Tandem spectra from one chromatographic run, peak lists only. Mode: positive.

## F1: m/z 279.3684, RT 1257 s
- 149.1347 48%
- 161.1167 3%
- 201.1258 15%
- 205.0237 23%
- 205.2043 5%
- 219.1483 100%
- 223.2673 6%
- 250.2734 4%
- 273.8358 5%

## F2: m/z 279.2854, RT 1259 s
- 149.0753 37%
- 201.0294 10%
- 205.1292 25%
- 219.1283 100%
- 223.2073 6%

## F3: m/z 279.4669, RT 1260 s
- 149.1104 39%
- 201.0936 8%
- 205.0720 18%
- 219.1425 100%

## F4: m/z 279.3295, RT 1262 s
- 149.1104 32%
- 173.1170 3%
- 190.9919 2%
- 201.0677 15%
- 205.1238 23%
- 219.1383 100%
- 222.2108 4%
- 223.1922 2%
- 261.2598 2%

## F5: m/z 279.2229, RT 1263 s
- 135.1795 6%
- 149.1023 65%
- 167.0328 2%
- 201.1324 21%
- 205.1422 35%
- 219.1286 100%
- 237.1171 3%
- 261.2558 25%

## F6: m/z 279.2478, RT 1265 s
- 149.1185 50%
- 159.0231 4%
- 167.1650 5%
- 191.1739 8%
- 201.0919 19%
- 203.2457 6%
- 205.0957 16%
- 219.1296 100%
- 236.1794 4%
- 237.2103 3%

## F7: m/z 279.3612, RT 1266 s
- 149.0986 39%
- 167.1176 6%
- 201.1231 7%
- 205.1583 23%
- 219.1582 100%

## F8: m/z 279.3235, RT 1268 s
- 149.1278 61%
- 167.1171 3%
- 201.1072 24%
- 205.0937 28%
- 219.1242 100%
- 223.1107 4%
- 242.0855 2%
- 256.0233 3%
- 275.9608 3%

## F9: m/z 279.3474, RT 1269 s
- 149.0831 60%
- 191.0281 5%
- 201.2146 9%
- 204.7997 8%
- 205.1208 23%
- 219.1258 100%
- 220.1482 4%
- 223.2495 4%
- 242.8043 4%
- 243.2359 4%
- 251.1170 3%
- 261.1533 6%

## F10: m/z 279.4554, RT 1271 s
- 123.1171 3%
- 149.1078 23%
- 191.0934 2%
- 201.1617 8%
- 202.1166 2%
- 204.7813 5%
- 205.0809 14%
- 219.1348 100%

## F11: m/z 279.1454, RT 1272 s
- 149.1199 41%
- 201.1096 17%
- 205.1655 28%
- 219.1376 100%
- 231.1170 2%
- 243.1342 3%
- 250.7550 3%

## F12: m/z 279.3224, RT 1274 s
- 149.0895 32%
- 173.1481 3%
- 201.1618 22%
- 205.1023 20%
- 219.1666 100%
- 223.1792 3%
- 233.1702 2%
- 261.0546 3%

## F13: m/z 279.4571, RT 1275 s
- 149.1120 38%
- 201.1285 19%
- 205.1003 24%
- 219.1214 100%
- 242.0234 4%
- 251.2455 2%
- 261.3043 5%

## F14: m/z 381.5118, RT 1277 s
- 159.1801 5%
- 161.1425 5%
- 163.1611 12%
- 165.2107 4%
- 169.1803 9%
- 173.1660 5%
- 178.9987 4%
- 181.1944 10%
- 187.1344 7%
- 197.1395 14%
- 199.2098 16%
- 201.1734 21%
- 205.1963 4%
- 207.2224 5%
- 215.1588 35%
- 217.2712 5%
- 221.0733 6%
- 225.1908 22%
- 233.2182 18%
- 243.1689 100%
- 247.2044 8%
- 261.1714 43%
- 275.1766 16%
- 279.2079 12%
- 293.2078 6%
- 327.2732 4%
- 363.3093 7%
- 363.9315 5%

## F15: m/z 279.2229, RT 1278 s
- 137.1796 4%
- 149.0887 55%
- 201.0722 7%
- 204.8786 5%
- 205.2069 10%
- 217.2734 2%
- 219.1337 100%
- 249.9294 3%

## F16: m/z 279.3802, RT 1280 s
- 149.1134 50%
- 194.0860 2%
- 201.1178 25%
- 205.1344 17%
- 219.0911 100%
- 261.2726 9%

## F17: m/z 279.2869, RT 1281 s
- 149.1230 79%
- 199.2415 2%
- 201.1060 20%
- 205.1845 27%
- 219.1204 100%
- 243.3046 3%
- 255.8211 6%
- 261.1499 4%

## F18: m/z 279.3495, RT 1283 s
- 149.1224 60%
- 153.0655 5%
- 167.1226 3%
- 191.1170 3%
- 194.0546 2%
- 201.1276 20%
- 205.1089 18%
- 219.1306 100%
- 220.1795 3%

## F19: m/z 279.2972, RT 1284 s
- 109.0237 2%
- 149.1474 56%
- 201.1309 14%
- 205.1074 19%
- 219.0940 100%
- 223.1010 5%
- 260.2418 2%

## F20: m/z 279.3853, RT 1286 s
- 149.1070 43%
- 191.2106 5%
- 201.1450 11%
- 205.0520 14%
- 205.2311 6%
- 219.1017 100%

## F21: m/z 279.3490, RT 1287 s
- 149.0880 39%
- 191.1481 4%
- 194.1482 2%
- 201.0679 14%
- 205.1040 24%
- 219.1299 100%
- 242.2106 2%
- 261.1954 4%

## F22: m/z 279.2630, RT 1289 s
- 125.0859 5%
- 149.1273 44%
- 201.1106 19%
- 201.2286 3%
- 205.1302 35%
- 219.1324 100%
- 222.9737 4%
- 261.2782 7%

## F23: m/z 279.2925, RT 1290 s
- 149.0959 52%
- 173.1764 8%
- 201.1330 20%
- 205.1477 14%
- 219.1147 100%
- 243.2001 2%

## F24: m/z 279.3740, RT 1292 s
- 149.1116 30%
- 195.1793 4%
- 201.1914 9%
- 205.1200 14%
- 219.1225 100%
- 247.0860 4%
- 261.2421 3%

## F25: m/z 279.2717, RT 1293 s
- 149.1247 66%
- 173.0233 4%
- 191.0860 3%
- 201.2003 14%
- 205.1111 20%
- 219.1237 100%
- 243.2893 2%

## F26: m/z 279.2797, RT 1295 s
- 149.1635 63%
- 167.0543 2%
- 169.2106 5%
- 179.1481 4%
- 201.1378 25%
- 205.1194 30%
- 219.1106 100%

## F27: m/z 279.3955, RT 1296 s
- 149.1102 67%
- 163.0856 2%
- 167.1568 3%
- 191.0856 2%
- 201.1029 8%
- 205.0177 25%
- 205.1750 4%
- 219.1353 100%
- 223.2108 4%
- 250.9296 2%
- 261.2438 5%

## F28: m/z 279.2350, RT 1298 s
- 149.1579 85%
- 190.9922 2%
- 201.1416 10%
- 203.9619 6%
- 205.1411 46%
- 219.1456 100%
- 222.1796 2%
- 261.3008 5%
- 263.1793 6%

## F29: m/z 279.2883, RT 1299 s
- 149.1190 22%
- 173.1989 2%
- 201.0605 13%
- 201.2111 3%
- 205.1803 19%
- 219.1110 100%
- 223.1799 5%
- 247.2735 2%
- 261.2733 6%

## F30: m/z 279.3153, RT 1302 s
- 149.1351 41%
- 167.0856 4%
- 201.1774 20%
- 205.1250 17%
- 219.1623 100%
- 233.1797 3%
- 237.1481 3%
- 243.2417 3%

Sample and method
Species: Chlosyne lacinia
Method: positive mode, ion trap
Material: feces
Extract: methanol:water 7:3
Data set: C.lacinia e T. diversifolia
